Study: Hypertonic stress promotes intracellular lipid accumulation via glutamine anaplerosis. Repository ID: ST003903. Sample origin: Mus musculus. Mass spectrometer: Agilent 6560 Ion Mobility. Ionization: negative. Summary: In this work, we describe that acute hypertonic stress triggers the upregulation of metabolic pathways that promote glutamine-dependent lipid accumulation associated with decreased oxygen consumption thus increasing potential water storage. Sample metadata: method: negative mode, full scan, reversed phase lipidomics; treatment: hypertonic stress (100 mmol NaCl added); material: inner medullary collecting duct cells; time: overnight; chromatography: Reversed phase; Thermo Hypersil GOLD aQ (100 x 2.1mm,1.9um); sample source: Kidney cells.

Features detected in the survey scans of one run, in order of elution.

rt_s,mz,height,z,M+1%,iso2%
364,475.0203,8.7e3,-,-,-
364,303.0066,7.8e3,-,-,-
364,355.2848,7.8e3,-,-,-
365,475.3265,1.1e4,-,-,-
365,296.9967,8.0e3,-,-,-
367,477.3430,1.0e4,-,-,-
367,369.0071,9.8e3,-,-,-
367,659.0340,8.1e3,-,-,-
368,287.0019,9.1e3,-,-,-
368,369.0015,9.1e3,-,-,-
368,513.0217,8.1e3,-,-,-
369,393.0119,7.7e3,-,-,-
371,447.0177,9.0e3,-,-,-
372,371.2188,1.2e4,-,-,-
372,439.0131,9.7e3,-,-,-
372,173.0451,9.2e3,-,-,-
372,443.0180,8.1e3,-,-,-
372,525.0231,7.7e3,-,-,-
373,540.3660,2.0e4,1,39,-
373,381.3367,1.7e4,-,-,-
373,286.9969,9.9e3,-,-,-
373,317.0044,9.3e3,-,-,-
373,419.0129,8.5e3,-,-,-
373,518.3246,7.9e3,-,-,-
374,636.3498,1.3e4,1,44,-
374,474.2854,1.3e4,-,-,-
374,585.3503,1.1e4,-,-,-
374,361.0092,9.3e3,-,-,-
374,349.0077,8.4e3,-,-,-
374,335.0019,8.1e3,-,-,-
375,1091.7240,1.8e4,1,66,-
375,242.9883,9.5e3,-,-,-
375,471.0163,8.8e3,-,-,-
375,315.0037,7.8e3,-,-,-
378,549.3636,1.6e4,1,38,-
378,337.0001,8.7e3,-,-,-
379,450.2985,8.0e3,-,-,-
380,397.0123,8.7e3,-,-,-
381,1003.6721,1.2e4,1,50,-
381,281.0000,1.1e4,-,-,-
382,395.0081,8.4e3,-,-,-
383,452.3139,9.3e3,-,-,-
383,303.0027,8.5e3,-,-,-
384,264.9959,9.4e3,-,-,-
384,473.0145,9.1e3,-,-,-
385,548.2965,2.0e4,1,36,-
385,534.3558,1.3e4,1,38,-
386,485.3390,2.0e4,-,-,-
386,481.0175,9.8e3,-,-,-
386,337.0036,8.2e3,-,-,-
387,331.0048,1.1e4,-,-,-
387,267.0000,7.6e3,-,-,-
389,397.0114,7.7e3,-,-,-
390,291.2326,2.3e4,-,-,-
390,719.5634,1.8e4,1,48,-
390,321.0073,8.9e3,-,-,-
390,429.2825,8.3e3,-,-,-
391,692.4504,1.4e4,1,45,-
391,411.3472,1.1e4,-,-,-
391,1044.9327,1.0e4,-,-,-
391,299.0066,8.9e3,-,-,-
391,335.0079,8.3e3,-,-,-
392,264.9912,8.4e3,-,-,-
393,354.3014,1.8e4,-,-,-
394,241.0075,1.0e4,-,-,-
394,305.0081,9.1e3,-,-,-
394,377.0082,8.2e3,-,-,-
394,457.0144,8.1e3,-,-,-
398,269.0016,1.3e4,-,-,-
398,242.9889,9.3e3,-,-,-
398,315.0050,7.6e3,-,-,-
400,299.2587,1.3e4,-,-,-
401,367.0066,8.4e3,-,-,-
401,337.0093,7.9e3,-,-,-
402,304.9995,8.0e3,-,-,-
404,445.3165,1.1e4,-,-,-
404,413.0103,9.4e3,-,-,-
404,380.3171,8.0e3,-,-,-
406,274.9985,8.5e3,-,-,-
407,620.3925,2.0e4,1,36,-
407,264.9911,9.3e3,-,-,-
407,283.0044,8.3e3,-,-,-
408,383.0114,9.9e3,-,-,-
409,267.2323,1.1e4,-,-,-
409,347.0075,8.1e3,-,-,-
409,267.0045,8.0e3,-,-,-
411,353.0079,8.8e3,-,-,-
411,583.0223,7.8e3,-,-,-
413,299.0020,9.3e3,-,-,-
413,220.9849,8.1e3,-,-,-
414,254.9945,8.9e3,-,-,-
414,315.0057,8.1e3,-,-,-
416,437.3032,9.7e3,-,-,-
417,273.0099,9.4e3,-,-,-
417,335.0044,8.4e3,-,-,-
417,343.0060,8.3e3,-,-,-
418,280.9981,9.2e3,-,-,-
420,230.9872,7.9e3,-,-,-
422,244.9963,8.3e3,-,-,-
422,305.0051,8.2e3,-,-,-
423,315.0083,7.9e3,-,-,-
424,368.3167,8.9e3,-,-,-
424,325.0037,8.6e3,-,-,-
425,580.3977,1.3e4,1,33,-
425,369.0029,1.0e4,-,-,-
426,303.0019,8.3e3,-,-,-
426,457.0159,7.9e3,-,-,-
427,359.0027,9.8e3,-,-,-
427,377.0110,7.9e3,-,-,-
428,286.9987,1.2e4,-,-,-
428,325.0014,8.0e3,-,-,-
428,266.9986,7.9e3,-,-,-
429,317.0046,1.1e4,-,-,-
429,241.0066,1.1e4,-,-,-
429,407.0095,9.2e3,-,-,-
429,283.0015,8.7e3,-,-,-
429,224.9989,8.4e3,-,-,-
430,451.0168,9.8e3,-,-,-
430,304.9990,9.1e3,-,-,-
430,296.9978,8.0e3,-,-,-
430,335.0078,7.6e3,-,-,-
431,250.9941,7.8e3,-,-,-
431,216.9908,7.6e3,-,-,-
432,276.9967,9.8e3,-,-,-
432,367.0085,9.6e3,-,-,-
433,377.0075,9.0e3,-,-,-
433,158.9765,8.2e3,-,-,-
434,638.5763,1.2e4,-,-,-
434,483.0177,1.1e4,-,-,-
434,415.2871,8.6e3,-,-,-
435,219.0039,7.8e3,-,-,-
436,751.0424,7.8e3,-,-,-
436,327.0056,7.7e3,-,-,-
437,394.3321,1.4e4,-,-,-
437,349.0094,9.1e3,-,-,-
438,477.3429,1.0e4,-,-,-
438,441.0123,8.5e3,-,-,-
438,429.0162,8.4e3,-,-,-
438,895.0538,7.9e3,-,-,-
439,293.2482,9.1e3,-,-,-
440,607.0307,8.9e3,-,-,-
440,665.5891,8.0e3,-,-,-
441,411.3474,8.7e3,-,-,-
441,551.4667,8.3e3,-,-,-
441,397.3318,7.9e3,-,-,-
443,451.0172,8.5e3,-,-,-
443,241.0094,8.1e3,-,-,-
443,293.0026,7.9e3,-,-,-
445,691.6050,1.6e4,1,47,-
445,369.0054,1.1e4,-,-,-
446,387.0150,9.9e3,-,-,-
446,299.0019,9.5e3,-,-,-
446,233.0018,8.2e3,-,-,-
447,569.0255,9.7e3,-,-,-
447,231.0039,8.6e3,-,-,-
447,263.0038,8.5e3,-,-,-
447,425.0137,8.4e3,-,-,-
447,219.0006,8.2e3,-,-,-
448,331.0043,9.4e3,-,-,-
448,343.0076,9.1e3,-,-,-
448,507.0223,9.0e3,-,-,-
448,791.0438,8.9e3,-,-,-
448,571.0274,8.7e3,-,-,-
448,230.9992,8.6e3,-,-,-
448,933.0571,7.8e3,-,-,-
449,173.0451,1.5e4,-,-,-
449,563.0242,1.0e4,-,-,-
449,589.0294,1.0e4,-,-,-
449,615.0315,9.5e3,-,-,-
449,215.0920,9.5e3,-,-,-
449,199.0023,8.7e3,-,-,-
449,129.9755,8.7e3,-,-,-
449,509.4206,8.2e3,-,-,-
450,139.0068,1.2e4,-,-,-
450,453.3942,9.9e3,-,-,-
450,573.0280,9.7e3,-,-,-
450,429.0160,9.6e3,-,-,-
450,491.0187,9.5e3,-,-,-
450,285.0036,9.4e3,-,-,-
450,763.0430,9.3e3,-,-,-
450,317.1596,8.9e3,-,-,-
450,461.2370,8.4e3,-,-,-
450,347.0103,8.2e3,-,-,-
451,165.0188,2.5e4,-,-,-
451,297.1526,1.9e4,-,-,-
451,299.2589,1.7e4,-,-,-
451,459.2285,1.5e4,-,-,-
451,788.5430,1.3e4,1,54,-
451,489.2728,1.2e4,-,-,-
451,994.5882,1.2e4,1,71,-
451,329.1601,1.2e4,-,-,-
451,155.0711,1.1e4,-,-,-
451,415.2317,1.1e4,-,-,-
451,257.1385,1.1e4,-,-,-
451,231.0869,1.1e4,-,-,-
451,127.0399,1.0e4,-,-,-
451,185.0814,1.0e4,-,-,-
451,373.1857,1.0e4,-,-,-
451,345.1553,9.8e3,-,-,-
451,299.1493,9.4e3,-,-,-
451,553.0244,9.1e3,-,-,-
451,403.1960,9.1e3,-,-,-
451,785.0460,9.0e3,-,-,-
451,445.2427,8.9e3,-,-,-
451,245.1025,8.8e3,-,-,-
451,233.0046,8.6e3,-,-,-
451,829.0491,8.5e3,-,-,-
451,497.4205,8.4e3,-,-,-
451,359.1702,8.0e3,-,-,-
451,429.2113,7.7e3,-,-,-
452,265.1477,1.9e4,-,-,-
452,551.3796,1.4e4,-,-,-
452,339.1995,1.3e4,-,-,-
452,111.0450,1.1e4,-,-,-
452,387.2014,1.1e4,-,-,-
452,583.0280,1.0e4,-,-,-
452,773.0427,1.0e4,-,-,-
452,357.1900,1.0e4,-,-,-
452,1094.9292,9.9e3,-,-,-
452,666.5099,9.6e3,-,-,-
452,341.1856,9.6e3,-,-,-
452,447.2226,9.0e3,-,-,-
452,287.1165,9.0e3,-,-,-
452,315.1441,8.4e3,-,-,-
452,315.1801,8.3e3,-,-,-
452,341.2321,8.2e3,-,-,-
452,871.0517,8.1e3,-,-,-
452,417.2119,7.9e3,-,-,-
452,503.2456,7.8e3,-,-,-
452,855.0502,7.8e3,-,-,-
452,505.2628,7.8e3,-,-,-
453,431.2276,1.1e4,-,-,-
453,517.0197,1.1e4,-,-,-
453,287.0021,1.1e4,-,-,-
453,477.0193,1.0e4,-,-,-
453,419.0145,9.4e3,-,-,-
453,259.1180,9.1e3,-,-,-
453,901.0542,8.3e3,-,-,-
453,293.1770,8.1e3,-,-,-
453,139.0762,7.8e3,-,-,-
454,423.3838,2.2e4,1,31,-
454,511.0227,1.0e4,-,-,-
454,417.0154,9.4e3,-,-,-
454,637.0318,9.4e3,-,-,-
454,481.4246,9.1e3,-,-,-
454,325.0043,9.0e3,-,-,-
454,793.0453,8.1e3,-,-,-
454,813.0480,7.9e3,-,-,-
454,669.4546,7.9e3,-,-,-
455,513.0211,1.1e4,-,-,-
455,495.0205,1.1e4,-,-,-
455,369.0089,9.6e3,-,-,-
455,703.0390,9.0e3,-,-,-
455,603.0285,9.0e3,-,-,-
455,409.0110,8.9e3,-,-,-
456,651.0330,9.8e3,-,-,-
456,254.9874,9.2e3,-,-,-
456,315.0094,9.2e3,-,-,-
456,503.0193,9.1e3,-,-,-
456,255.0044,8.4e3,-,-,-
456,795.0449,8.2e3,-,-,-
457,319.2639,1.7e4,-,-,-
457,333.0097,1.1e4,-,-,-
457,487.3543,9.5e3,-,-,-
457,457.0177,8.6e3,-,-,-
457,274.9982,8.3e3,-,-,-
458,296.9973,9.7e3,-,-,-
458,276.9929,9.1e3,-,-,-
459,146.9657,1.4e4,-,-,-
459,281.0011,1.3e4,-,-,-
459,311.0053,7.7e3,-,-,-
460,329.0082,9.0e3,-,-,-
460,251.0039,8.3e3,-,-,-
462,327.0052,8.9e3,-,-,-
462,533.2916,7.9e3,-,-,-
463,325.2745,1.4e4,-,-,-
463,295.0047,8.6e3,-,-,-
464,463.0174,9.5e3,-,-,-
466,276.9964,1.1e4,-,-,-
466,194.9903,1.1e4,-,-,-
466,283.0040,9.8e3,-,-,-
466,535.0250,7.9e3,-,-,-
467,292.9990,7.8e3,-,-,-
468,401.0097,1.2e4,-,-,-
468,335.0084,8.2e3,-,-,-
469,269.0017,1.3e4,-,-,-
469,337.0077,9.9e3,-,-,-
469,296.9964,8.5e3,-,-,-
470,508.3402,1.4e4,1,36,-
470,359.0044,9.8e3,-,-,-
470,353.0097,9.3e3,-,-,-
470,245.0015,8.2e3,-,-,-
471,281.0003,1.2e4,-,-,-
471,242.9912,1.1e4,-,-,-
471,232.9845,8.2e3,-,-,-
472,321.0057,9.1e3,-,-,-
472,230.9871,8.6e3,-,-,-
472,252.9906,7.9e3,-,-,-
473,419.0146,1.0e4,-,-,-
474,303.0031,9.4e3,-,-,-
474,180.9906,8.9e3,-,-,-
475,274.9967,9.6e3,-,-,-
475,347.0027,8.4e3,-,-,-
475,214.9953,8.0e3,-,-,-
476,560.3716,1.0e4,1,49,-
476,244.9980,9.2e3,-,-,-
477,297.0024,1.0e4,-,-,-
477,627.0298,9.8e3,-,-,-
477,219.0045,8.1e3,-,-,-
478,286.9999,1.2e4,-,-,-
478,369.0060,1.1e4,-,-,-
478,331.0035,1.1e4,-,-,-
478,397.0132,1.1e4,-,-,-
478,387.0139,1.0e4,-,-,-
478,276.9984,9.1e3,-,-,-
479,351.0073,1.3e4,-,-,-
479,276.9919,9.6e3,-,-,-
479,441.0151,9.2e3,-,-,-
479,375.0078,9.2e3,-,-,-
479,271.0038,8.1e3,-,-,-
479,293.0020,7.9e3,-,-,-
479,277.0096,7.8e3,-,-,-
480,401.0117,1.1e4,-,-,-
482,453.3938,1.1e4,-,-,-
483,648.4236,1.3e4,1,47,-
483,651.0297,9.0e3,-,-,-
483,445.0127,8.8e3,-,-,-
483,387.2012,8.6e3,-,-,-
483,415.2325,7.9e3,-,-,-
484,185.0275,1.4e4,-,-,-
484,173.0451,1.3e4,-,-,-
484,483.0183,1.2e4,-,-,-
484,431.2271,9.7e3,-,-,-
484,463.0173,9.6e3,-,-,-
484,139.0065,8.5e3,-,-,-
484,265.1473,8.1e3,-,-,-
484,853.0505,7.7e3,-,-,-
485,165.0188,1.8e4,-,-,-
485,489.2715,9.9e3,-,-,-
485,267.0014,9.5e3,-,-,-
485,345.1555,8.5e3,-,-,-
486,723.0393,8.8e3,-,-,-
487,515.0209,1.1e4,-,-,-
488,389.2687,1.3e4,-,-,-
489,263.0033,9.1e3,-,-,-
490,361.0097,1.0e4,-,-,-
491,266.9875,8.6e3,-,-,-
491,459.0151,8.4e3,-,-,-
491,292.9996,7.9e3,-,-,-
492,243.0045,7.9e3,-,-,-
493,560.3715,1.9e4,1,39,-
494,295.2640,8.0e3,-,-,-
496,457.0111,8.3e3,-,-,-
497,379.0092,1.1e4,-,-,-
497,244.9964,9.2e3,-,-,-
497,347.0050,8.0e3,-,-,-
497,415.2846,7.6e3,-,-,-
499,357.0011,1.1e4,-,-,-
499,162.9823,9.5e3,-,-,-
499,295.0013,9.4e3,-,-,-
500,299.0023,9.5e3,-,-,-
501,915.5970,1.4e4,1,62,-
501,273.0118,9.5e3,-,-,-
502,349.0090,9.8e3,-,-,-
503,270.9996,8.1e3,-,-,-
504,241.0068,1.1e4,-,-,-
504,315.0066,9.1e3,-,-,-
505,582.4132,1.9e4,1,41,-
509,305.0205,8.2e3,-,-,-
510,337.0078,9.4e3,-,-,-
510,335.0020,8.9e3,-,-,-
512,244.9847,9.8e3,-,-,-
512,245.0023,8.2e3,-,-,-
513,276.9957,1.1e4,-,-,-
513,305.0070,9.2e3,-,-,-
514,241.0048,9.3e3,-,-,-
515,295.0012,8.0e3,-,-,-
518,244.9974,8.7e3,-,-,-
519,359.0025,1.1e4,-,-,-
519,337.0001,1.0e4,-,-,-
520,325.0019,9.5e3,-,-,-
521,242.9886,1.3e4,-,-,-
521,299.0000,1.0e4,-,-,-
521,170.9875,7.8e3,-,-,-
522,369.0076,1.0e4,-,-,-
522,273.0094,1.0e4,-,-,-
522,243.0040,7.9e3,-,-,-
522,251.0043,7.9e3,-,-,-
523,357.0040,1.2e4,-,-,-
523,304.9964,9.4e3,-,-,-
523,283.0020,9.1e3,-,-,-
523,279.0032,9.0e3,-,-,-
523,457.0160,8.5e3,-,-,-
524,349.0073,1.0e4,-,-,-
524,335.0046,1.0e4,-,-,-
524,315.0087,9.0e3,-,-,-
525,593.4058,1.2e4,-,-,-
526,808.5329,8.3e3,1,67,-
528,1269.7641,1.6e4,1,80,-
528,489.2716,8.6e3,-,-,-
